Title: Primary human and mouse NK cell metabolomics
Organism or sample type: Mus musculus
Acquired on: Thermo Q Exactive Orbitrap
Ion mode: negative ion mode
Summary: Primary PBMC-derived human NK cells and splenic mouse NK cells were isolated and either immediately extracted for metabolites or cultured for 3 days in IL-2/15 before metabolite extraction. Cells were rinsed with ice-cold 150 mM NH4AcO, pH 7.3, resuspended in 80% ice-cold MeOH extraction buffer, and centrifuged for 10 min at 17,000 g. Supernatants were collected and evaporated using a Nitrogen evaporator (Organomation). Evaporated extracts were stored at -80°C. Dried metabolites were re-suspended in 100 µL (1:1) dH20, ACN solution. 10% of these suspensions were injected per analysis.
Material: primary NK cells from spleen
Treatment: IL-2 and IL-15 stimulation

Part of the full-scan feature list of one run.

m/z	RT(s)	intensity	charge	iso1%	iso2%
167.071	189	1.2e4	-	-	-
182.981	189	1.1e4	-	-	-
128.071	189	9.8e3	-	-	-
253.218	192	1.5e4	-	-	-
261.113	192	1.5e4	-	-	-
673.232	192	9.7e3	-	-	-
133.944	192	9.6e3	-	-	-
186.113	194	1.9e4	-	-	-
101.010	194	1.7e4	-	-	-
111.044	194	1.5e4	-	-	-
182.931	194	1.2e4	-	-	-
308.143	194	9.4e3	-	-	-
363.167	194	8.8e3	-	-	-
208.065	196	1.6e4	-	-	-
287.150	196	1.4e4	-	-	-
164.954	196	1.3e4	-	-	-
299.114	196	9.8e3	-	-	-
166.061	199	3.4e4	-	-	-
101.063	199	2.6e4	-	-	-
436.165	199	1.8e4	-	-	-
355.098	199	1.5e4	-	-	-
378.045	199	1.3e4	-	-	-
217.071	199	9.3e3	-	-	-
251.165	199	8.3e3	-	-	-
168.066	201	1.8e4	-	-	-
215.165	201	1.3e4	-	-	-
135.011	201	1.2e4	-	-	-
543.522	201	9.6e3	-	-	-
168.999	204	3.3e4	-	-	-
512.523	204	2.1e4	-	-	-
241.145	204	1.9e4	-	-	-
91.077	204	1.6e4	-	-	-
396.133	204	7.7e3	-	-	-
605.023	206	3.1e4	-	-	-
182.975	206	3.0e4	-	-	-
326.188	206	1.5e4	-	-	-
283.119	206	1.3e4	-	-	-
71.013	206	1.2e4	-	-	-
402.170	206	9.9e3	-	-	-
139.022	206	8.7e3	-	-	-
425.193	209	1.2e4	-	-	-
209.093	209	9.2e3	-	-	-
144.074	209	9.1e3	-	-	-
147.065	211	2.5e4	-	-	-
182.898	211	1.9e4	-	-	-
170.118	211	1.3e4	-	-	-
314.140	211	1.3e4	-	-	-
225.149	211	1.1e4	-	-	-
85.011	214	2.4e4	-	-	-
605.524	214	1.3e4	-	-	-
112.022	214	1.0e4	-	-	-
256.067	214	1.0e4	-	-	-
131.915	214	9.9e3	-	-	-
198.077	214	9.7e3	-	-	-
112.040	214	9.2e3	-	-	-
307.167	214	8.3e3	-	-	-
99.925	216	1.1e4	-	-	-
102.019	216	9.6e3	-	-	-
167.107	216	6.7e3	-	-	-
142.923	218	2.3e4	-	-	-
208.098	218	1.3e4	-	-	-
126.904	218	1.2e4	-	-	-
186.157	218	1.0e4	-	-	-
144.999	218	9.9e3	-	-	-
122.024	218	9.8e3	-	-	-
266.011	221	3.4e4	-	-	-
317.140	221	1.9e4	-	-	-
255.074	221	1.8e4	-	-	-
422.172	221	1.5e4	-	-	-
242.176	221	1.5e4	-	-	-
465.155	221	1.2e4	-	-	-
94.983	221	1.2e4	-	-	-
124.001	221	1.1e4	-	-	-
116.934	221	1.0e4	-	-	-
177.040	221	7.7e3	-	-	-
141.055	223	2.3e4	-	-	-
684.051	223	1.4e4	-	-	-
450.022	226	1.7e4	-	-	-
114.935	228	1.5e4	-	-	-
247.155	228	1.1e4	-	-	-
182.948	228	1.1e4	-	-	-
145.934	228	9.2e3	-	-	-
156.012	228	8.9e3	-	-	-
264.161	231	1.3e4	-	-	-
461.160	231	1.1e4	-	-	-
101.056	233	2.7e4	-	-	-
247.965	233	1.9e4	-	-	-
221.082	233	1.8e4	-	-	-
128.071	233	1.1e4	-	-	-
345.192	233	1.1e4	-	-	-
433.999	233	1.0e4	-	-	-
303.181	233	9.3e3	-	-	-
315.181	236	1.7e4	-	-	-
153.055	236	1.3e4	-	-	-
219.087	236	1.3e4	-	-	-
394.020	236	1.2e4	-	-	-
255.088	236	1.1e4	-	-	-
166.957	236	1.0e4	-	-	-
172.097	236	1.0e4	-	-	-
223.109	236	1.0e4	-	-	-
